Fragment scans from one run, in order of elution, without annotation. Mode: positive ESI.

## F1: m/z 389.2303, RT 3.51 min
110.096 59
129.080 64
133.085 69
179.073 60
208.915 64
217.068 66
223.067 60
233.082 100
301.119 76
380.055 60

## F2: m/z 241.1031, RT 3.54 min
96.082 8
149.019 10
187.105 11
196.135 9
203.071 8
220.103 9
223.145 9
225.112 9
233.075 9
241.105 100

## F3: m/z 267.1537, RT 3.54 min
97.065 62
127.075 58
135.049 94
135.077 67
189.162 94
209.119 85
233.155 60
238.027 75
248.102 100
249.154 65

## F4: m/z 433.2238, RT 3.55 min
119.087 10
133.085 17
191.021 12
213.123 14
249.096 17
249.146 22
278.092 10
325.177 14
385.096 12
433.228 100

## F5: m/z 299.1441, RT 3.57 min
116.049 7
175.074 6
179.097 7
207.057 8
209.154 7
233.064 7
246.283 7
249.103 6
297.153 8
299.147 100

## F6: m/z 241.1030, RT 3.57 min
95.087 8
99.078 7
109.101 11
163.102 9
176.082 10
195.105 8
195.152 11
203.068 12
203.141 8
241.105 100

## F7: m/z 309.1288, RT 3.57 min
95.087 12
109.104 13
135.101 11
194.019 12
233.097 12
245.045 28
287.083 16
293.216 11
307.152 15
309.131 100

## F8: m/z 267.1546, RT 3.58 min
93.071 14
114.024 12
131.968 11
135.102 12
179.083 11
192.076 14
231.134 16
234.169 12
249.147 16
267.158 100

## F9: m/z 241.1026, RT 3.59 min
111.079 9
144.068 10
161.093 9
164.086 11
176.050 12
181.080 14
201.097 8
213.096 12
223.249 11
241.106 100

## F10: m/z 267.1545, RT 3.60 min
97.096 11
135.102 14
153.153 10
187.023 10
234.153 12
237.143 15
249.144 12
257.097 12
265.123 11
267.158 100

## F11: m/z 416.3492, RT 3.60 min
167.071 26
185.097 17
198.107 17
241.131 15
256.787 21
307.167 45
317.122 16
398.227 21
414.339 21
416.354 100

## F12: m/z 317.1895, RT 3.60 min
107.050 68
177.007 34
185.039 100
219.014 38
249.029 44
260.101 29
281.175 38
291.037 43
299.187 30
317.193 83

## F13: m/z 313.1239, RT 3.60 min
127.113 26
129.060 25
149.058 40
153.112 23
162.096 25
173.061 30
285.149 24
294.218 26
311.221 24
313.126 100

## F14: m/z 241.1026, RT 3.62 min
105.039 13
123.040 11
123.108 16
139.052 13
143.006 13
151.046 11
165.102 12
195.141 13
217.015 16
241.104 100

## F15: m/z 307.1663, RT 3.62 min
107.049 100
137.098 30
147.084 31
155.052 33
157.066 32
187.111 63
215.142 31
227.173 30
238.009 30
247.171 32

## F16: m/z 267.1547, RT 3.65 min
101.096 15
103.054 20
105.069 16
145.061 19
161.055 14
179.075 15
240.096 15
247.071 23
250.148 22
267.157 100

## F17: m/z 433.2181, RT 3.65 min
124.082 51
209.174 55
218.098 51
233.103 58
246.154 51
305.179 62
307.165 100
379.205 72
383.109 59
433.214 58

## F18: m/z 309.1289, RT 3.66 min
86.098 4
111.082 4
147.124 5
155.072 5
223.142 4
251.084 5
258.273 4
273.185 5
307.151 5
309.132 100

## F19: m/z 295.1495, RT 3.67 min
95.087 21
107.055 23
107.087 22
135.117 25
159.082 22
182.110 19
205.120 21
264.108 19
277.136 20
295.150 100

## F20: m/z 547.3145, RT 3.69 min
210.111 10
219.114 8
237.088 9
339.125 16
403.246 12
433.162 9
487.909 12
497.151 8
529.910 11
547.319 100

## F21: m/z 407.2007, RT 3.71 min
121.105 16
166.031 18
207.065 18
219.020 17
227.181 16
233.078 19
251.126 24
293.134 21
405.189 47
407.203 100

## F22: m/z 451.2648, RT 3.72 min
148.121 11
185.121 11
235.126 12
245.102 12
299.279 11
416.209 12
433.178 11
449.202 13
449.255 20
451.262 100

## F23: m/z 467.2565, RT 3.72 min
179.119 19
251.127 28
274.147 34
278.191 31
282.827 22
285.011 21
447.260 33
465.246 65
465.282 36
467.260 100

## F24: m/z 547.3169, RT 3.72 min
111.078 54
161.068 57
219.067 57
221.073 57
337.103 100
337.203 67
353.195 60
413.167 57
440.244 67
545.274 73

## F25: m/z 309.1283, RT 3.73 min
123.081 9
143.099 7
147.118 8
151.113 9
189.132 7
204.170 8
211.170 11
257.191 10
293.206 15
309.130 100

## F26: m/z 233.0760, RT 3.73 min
151.079 13
155.106 17
167.067 11
187.050 19
191.103 14
201.094 12
209.062 13
212.099 16
229.083 14
233.080 100

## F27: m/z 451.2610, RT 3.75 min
127.072 17
171.099 20
218.110 15
245.141 17
391.215 18
415.247 15
431.229 16
432.228 16
449.253 25
451.265 100

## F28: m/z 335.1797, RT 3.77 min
119.085 10
135.086 10
209.111 10
210.002 10
213.125 11
233.152 12
301.150 10
325.159 12
333.169 13
335.184 100

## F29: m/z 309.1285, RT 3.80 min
123.081 8
131.086 8
177.127 8
193.160 11
197.118 9
211.168 11
275.200 14
291.166 9
307.140 11
309.132 100

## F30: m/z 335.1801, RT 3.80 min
114.062 11
162.070 16
195.074 11
260.014 10
275.894 10
306.147 13
317.126 10
333.163 14
333.216 13
335.183 100

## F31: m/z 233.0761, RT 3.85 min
120.082 16
166.982 13
175.074 12
177.095 13
189.041 13
189.120 14
190.077 13
192.095 15
192.944 12
233.080 100

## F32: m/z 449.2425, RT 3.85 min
213.114 28
221.114 36
231.122 27
245.145 31
375.298 30
413.198 28
431.158 37
431.228 38
447.228 38
449.248 100

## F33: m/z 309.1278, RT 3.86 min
127.079 8
151.109 8
155.108 8
169.099 10
193.170 8
211.080 8
214.070 8
275.167 11
293.192 11
309.130 100

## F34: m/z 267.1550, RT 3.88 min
132.043 13
133.103 12
137.056 12
179.163 11
183.044 11
192.109 11
209.128 11
247.108 16
256.142 14
267.157 100

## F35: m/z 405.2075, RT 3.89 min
165.058 42
175.106 36
217.109 35
227.125 64
228.131 38
245.138 49
296.176 35
375.039 35
387.206 100
403.170 36

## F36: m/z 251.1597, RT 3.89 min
95.085 5
123.117 5
127.108 5
167.057 4
169.123 10
179.102 4
191.158 7
232.086 5
232.893 4
251.163 100

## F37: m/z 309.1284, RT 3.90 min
106.049 9
116.973 10
159.113 9
161.101 9
173.074 10
273.169 9
287.127 11
289.061 9
307.147 13
309.130 100

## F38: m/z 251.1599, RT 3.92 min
117.090 8
122.034 7
188.073 7
190.075 6
193.120 7
199.058 7
204.107 7
240.167 7
247.139 7
251.162 100

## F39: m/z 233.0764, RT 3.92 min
99.082 21
146.041 32
162.136 20
192.106 24
213.101 23
216.124 22
217.141 23
217.161 24
220.088 19
233.080 100

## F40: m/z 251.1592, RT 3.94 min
95.048 13
121.097 14
136.118 12
151.112 21
213.043 11
215.141 11
219.106 12
232.089 12
244.119 12
251.161 100

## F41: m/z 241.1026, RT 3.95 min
95.052 14
99.046 14
105.033 12
164.077 12
195.096 16
220.124 15
230.094 14
231.110 16
234.995 16
241.104 100

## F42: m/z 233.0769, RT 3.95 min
99.084 26
127.077 21
185.089 25
205.088 26
214.085 21
214.146 26
215.203 18
216.036 24
226.121 20
233.078 100

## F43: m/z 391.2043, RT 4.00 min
119.052 73
169.120 73
173.095 77
191.136 70
204.124 77
259.134 75
259.163 100
297.134 89
341.137 80
355.268 89

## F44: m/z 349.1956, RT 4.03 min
155.102 8
156.078 8
207.109 7
215.144 8
245.078 7
279.102 8
302.103 11
309.155 8
313.174 8
349.198 100

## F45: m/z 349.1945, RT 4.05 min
113.059 7
129.101 6
151.073 5
155.107 5
160.993 5
163.069 5
215.121 5
235.170 5
332.225 6
349.199 100

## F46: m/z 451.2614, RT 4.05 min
179.068 14
209.078 27
335.183 39
336.186 27
349.210 22
393.221 14
413.248 27
449.214 16
449.253 41
451.267 100

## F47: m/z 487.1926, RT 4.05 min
189.102 31
245.141 35
261.108 29
272.140 30
300.191 33
325.145 100
326.148 30
445.665 29
457.154 36
485.236 67

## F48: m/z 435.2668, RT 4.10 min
227.129 13
245.140 22
261.108 15
265.098 14
319.146 16
335.183 17
401.214 13
402.223 15
433.260 19
435.271 100

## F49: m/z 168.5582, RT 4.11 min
105.033 100
123.119 25
161.058 5
162.965 9
166.985 11

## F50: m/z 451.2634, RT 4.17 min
223.094 11
235.094 14
309.166 11
335.177 16
361.193 13
391.242 11
433.256 16
449.208 27
449.250 26
451.264 100

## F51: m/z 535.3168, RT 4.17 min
89.061 14
160.061 14
180.051 14
213.117 22
276.148 16
309.170 16
335.159 21
368.167 16
533.295 34
535.321 100

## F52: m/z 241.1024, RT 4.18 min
97.104 8
101.064 9
154.069 8
154.111 8
155.007 8
183.133 8
222.099 10
224.101 12
231.107 11
241.104 100

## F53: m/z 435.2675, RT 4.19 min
127.010 8
173.137 9
193.126 8
238.110 9
277.149 11
286.079 7
293.158 8
417.263 10
433.215 14
435.271 100

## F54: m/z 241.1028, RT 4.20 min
97.065 24
99.044 16
157.994 15
180.073 18
190.072 19
195.063 15
220.094 18
223.139 16
229.074 16
241.104 100

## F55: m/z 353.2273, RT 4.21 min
95.087 24
177.029 24
229.071 26
234.102 27
237.113 27
249.181 26
262.009 28
265.216 25
351.260 25
353.232 100

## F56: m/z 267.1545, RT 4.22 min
81.070 24
121.064 17
129.090 18
181.120 18
183.105 26
197.046 20
223.097 18
250.113 18
250.186 18
267.158 100

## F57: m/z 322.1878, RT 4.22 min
119.085 34
184.072 28
189.112 30
238.110 32
250.088 32
264.153 32
273.106 31
281.139 30
304.143 36
322.190 100

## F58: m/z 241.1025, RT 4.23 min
101.058 16
125.064 14
125.098 15
153.092 15
165.078 15
181.117 15
207.080 17
222.137 16
223.138 16
241.103 100

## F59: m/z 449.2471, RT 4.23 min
179.067 20
184.069 19
224.136 23
249.050 24
331.162 20
333.161 19
391.208 19
447.235 27
447.271 24
449.251 100

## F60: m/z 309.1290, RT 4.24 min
99.044 13
142.050 13
263.167 11
274.203 8
284.074 8
285.997 9
293.209 8
299.162 8
307.149 11
309.130 100

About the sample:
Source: Homo sapiens
Acquired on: maXis
Preparation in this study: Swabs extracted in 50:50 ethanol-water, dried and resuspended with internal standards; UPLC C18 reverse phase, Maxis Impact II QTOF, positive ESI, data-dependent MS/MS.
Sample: time: Week 4; material: skin swab, lower back; clinical group: healthy; method: reverse phase C18, positive ESI, Maxis Impact II
Project: Lululemon clothes study
